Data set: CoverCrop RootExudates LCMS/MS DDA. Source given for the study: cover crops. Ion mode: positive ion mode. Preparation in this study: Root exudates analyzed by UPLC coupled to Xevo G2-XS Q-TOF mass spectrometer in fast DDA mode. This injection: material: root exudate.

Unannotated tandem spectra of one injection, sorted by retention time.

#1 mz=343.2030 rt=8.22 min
ms2 <- data.frame(mz_values = c(93.0701, 151.0885, 163.1069, 163.1193, 205.1264, 206.0956, 215.1538, 259.0699, 302.0789, 325.1833),
  intensity_values = c(999, 647, 583, 543, 535, 633, 662, 591, 619, 506))

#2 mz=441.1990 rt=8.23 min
ms2 <- data.frame(mz_values = c(93.0732, 111.0408, 147.1147, 161.1344, 178.1293, 186.0913, 189.1037, 232.0994, 257.1918, 401.1801),
  intensity_values = c(637, 579, 651, 999, 753, 854, 608, 623, 623, 608))

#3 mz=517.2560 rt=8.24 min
ms2 <- data.frame(mz_values = c(96.0837, 134.9426, 205.0910, 284.1890, 344.8390, 409.2756, 476.2490, 477.2925, 481.2495, 481.2919),
  intensity_values = c(782, 211, 217, 343, 223, 235, 207, 247, 235, 999))

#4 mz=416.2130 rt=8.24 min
ms2 <- data.frame(mz_values = c(148.0720, 148.0806, 218.0812, 269.1931, 316.2605, 326.2032, 329.2127, 334.8393, 352.2296, 361.2325),
  intensity_values = c(572, 999, 373, 405, 366, 381, 461, 477, 366, 477))

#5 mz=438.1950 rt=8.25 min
ms2 <- data.frame(mz_values = c(126.0821, 148.0702, 209.0128, 214.1821, 292.9662, 337.1753, 355.2320, 379.1770, 398.1696, 399.0823),
  intensity_values = c(661, 732, 689, 914, 521, 535, 760, 999, 563, 591))

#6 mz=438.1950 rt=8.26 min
ms2 <- data.frame(mz_values = c(97.0689, 173.1425, 175.1521, 180.1121, 188.1162, 205.1300, 267.1704, 310.1664, 392.2889, 397.3513),
  intensity_values = c(522, 466, 555, 522, 500, 578, 999, 589, 400, 644))

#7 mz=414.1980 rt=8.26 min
ms2 <- data.frame(mz_values = c(119.0213, 129.0806, 163.1506, 245.1910, 305.0949, 328.2034, 372.1831, 372.2076, 373.1894, 374.1971),
  intensity_values = c(148, 153, 162, 154, 164, 145, 186, 186, 999, 280))

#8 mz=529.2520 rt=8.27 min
ms2 <- data.frame(mz_values = c(89.0730, 188.1223, 207.0734, 225.1444, 229.1444, 267.0761, 326.2663, 489.2644, 511.3780, 529.2496),
  intensity_values = c(147, 250, 143, 165, 134, 170, 205, 187, 170, 999))

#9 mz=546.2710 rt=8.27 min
ms2 <- data.frame(mz_values = c(121.1029, 153.0968, 173.1341, 271.1220, 319.1630, 448.2178, 488.2154, 510.2946, 529.3206, 534.2626),
  intensity_values = c(426, 439, 666, 479, 573, 493, 999, 520, 821, 453))

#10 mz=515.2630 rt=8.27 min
ms2 <- data.frame(mz_values = c(319.0193, 319.1838, 408.1704, 438.3185, 456.3239, 461.2945, 469.3376, 475.2466, 498.2133, 515.2602),
  intensity_values = c(360, 238, 375, 238, 296, 353, 303, 517, 757, 999))

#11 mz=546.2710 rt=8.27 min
ms2 <- data.frame(mz_values = c(210.1165, 235.1061, 331.1819, 347.1666, 411.1874, 425.1083, 430.2661, 517.2647, 518.3400, 529.3427),
  intensity_values = c(999, 410, 390, 404, 400, 452, 410, 605, 605, 513))

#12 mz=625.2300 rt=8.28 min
ms2 <- data.frame(mz_values = c(130.0427, 145.1139, 235.1311, 367.1314, 383.1853, 453.1750, 453.2249, 539.2028, 584.2879, 608.3456),
  intensity_values = c(164, 152, 209, 414, 221, 999, 164, 260, 143, 168))

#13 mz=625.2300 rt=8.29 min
ms2 <- data.frame(mz_values = c(103.0247, 281.1003, 367.1264, 367.1371, 453.1603, 453.1758, 453.2055, 539.2114, 544.2603, 568.8250),
  intensity_values = c(230, 310, 401, 887, 306, 999, 589, 512, 252, 398))

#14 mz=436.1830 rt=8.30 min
ms2 <- data.frame(mz_values = c(192.0291, 207.1428, 251.1731, 267.1723, 267.1862, 268.1727, 268.1838, 333.2148, 354.0940, 396.1797),
  intensity_values = c(340, 68, 61, 999, 356, 160, 128, 75, 63, 178))

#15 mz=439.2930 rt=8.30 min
ms2 <- data.frame(mz_values = c(109.0994, 149.1387, 190.1399, 212.0198, 241.1349, 247.1668, 248.1711, 284.1786, 355.2313, 399.1510),
  intensity_values = c(623, 775, 391, 375, 360, 706, 416, 368, 487, 999))

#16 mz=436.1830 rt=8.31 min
ms2 <- data.frame(mz_values = c(100.1182, 192.0274, 199.1526, 267.1720, 268.1725, 268.1896, 367.0909, 392.1838, 396.1806, 404.2565),
  intensity_values = c(58, 43, 38, 999, 34, 73, 35, 58, 208, 60))

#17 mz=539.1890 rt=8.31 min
ms2 <- data.frame(mz_values = c(242.0953, 281.0987, 367.1400, 388.2541, 408.1550, 415.1569, 440.6959, 453.1773, 497.3500, 499.2941),
  intensity_values = c(281, 677, 999, 186, 308, 342, 247, 385, 494, 459))

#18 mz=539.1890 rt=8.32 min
ms2 <- data.frame(mz_values = c(281.1083, 367.1341, 367.1470, 368.1444, 452.1735, 453.1628, 453.9846, 454.1839, 498.2191, 499.1817),
  intensity_values = c(888, 532, 569, 434, 670, 999, 444, 581, 424, 532))

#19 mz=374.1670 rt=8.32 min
ms2 <- data.frame(mz_values = c(105.0685, 109.0685, 155.0880, 161.1364, 189.1252, 189.1343, 211.1533, 267.0130, 333.2195, 338.1712),
  intensity_values = c(480, 394, 781, 552, 999, 511, 400, 529, 543, 417))

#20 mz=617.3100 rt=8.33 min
ms2 <- data.frame(mz_values = c(123.1227, 287.1382, 376.2321, 390.2093, 462.1375, 557.3589, 571.2177, 578.2391, 602.9285, 617.3181),
  intensity_values = c(31, 26, 27, 71, 37, 35, 44, 25, 26, 999))

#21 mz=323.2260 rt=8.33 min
ms2 <- data.frame(mz_values = c(122.0389, 131.0809, 135.1206, 139.0079, 175.1230, 195.0725, 223.1082, 251.0937, 251.1412, 283.2737),
  intensity_values = c(999, 709, 548, 725, 580, 451, 580, 451, 790, 693))

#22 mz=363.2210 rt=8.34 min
ms2 <- data.frame(mz_values = c(107.0531, 159.1140, 207.0999, 246.1728, 287.1602, 291.2193, 305.2043, 305.2169, 308.1666, 323.2645),
  intensity_values = c(460, 428, 507, 476, 555, 492, 707, 999, 571, 682))

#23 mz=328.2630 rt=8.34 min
ms2 <- data.frame(mz_values = c(133.1049, 163.0794, 177.1239, 209.0969, 212.1124, 215.0748, 243.1584, 245.1333, 255.1028, 293.1551),
  intensity_values = c(600, 507, 600, 691, 569, 999, 661, 738, 691, 600))

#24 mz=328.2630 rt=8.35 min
ms2 <- data.frame(mz_values = c(145.1018, 211.1136, 215.1462, 220.0707, 225.1199, 241.0871, 249.1395, 267.1829, 269.1295, 311.1641),
  intensity_values = c(154, 198, 282, 141, 198, 999, 189, 211, 462, 247))

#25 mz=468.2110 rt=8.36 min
ms2 <- data.frame(mz_values = c(156.0711, 161.1000, 252.1584, 282.9494, 318.1468, 327.1396, 327.1528, 414.2970, 423.1942, 450.2220),
  intensity_values = c(700, 567, 331, 681, 369, 358, 999, 435, 397, 407))

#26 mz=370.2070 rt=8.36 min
ms2 <- data.frame(mz_values = c(96.0906, 135.0441, 135.0531, 187.1473, 201.1668, 210.1156, 227.1791, 227.1892, 261.1709, 326.2039),
  intensity_values = c(354, 580, 395, 462, 285, 999, 716, 339, 354, 248))

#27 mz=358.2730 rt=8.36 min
ms2 <- data.frame(mz_values = c(135.1170, 153.0597, 236.0232, 268.1815, 295.0725, 296.7203, 301.1768, 302.2381, 302.2493, 303.2466),
  intensity_values = c(658, 597, 548, 487, 999, 548, 584, 524, 878, 768))

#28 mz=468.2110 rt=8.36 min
ms2 <- data.frame(mz_values = c(121.0632, 138.1403, 140.0625, 269.1609, 382.2196, 386.1315, 402.8802, 406.9658, 451.2191, 451.3310),
  intensity_values = c(354, 379, 620, 519, 417, 797, 379, 430, 809, 999))

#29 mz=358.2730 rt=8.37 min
ms2 <- data.frame(mz_values = c(105.0731, 107.0931, 117.0705, 154.0053, 171.0574, 193.1046, 237.0841, 302.2481, 303.2523, 306.7077),
  intensity_values = c(490, 527, 490, 490, 490, 999, 799, 727, 545, 963))

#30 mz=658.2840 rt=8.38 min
ms2 <- data.frame(mz_values = c(159.0822, 160.0847, 173.0617, 260.1709, 477.2669, 487.2412, 487.2670, 505.2470, 505.2664, 506.2556),
  intensity_values = c(954, 208, 297, 149, 250, 312, 363, 783, 999, 358))
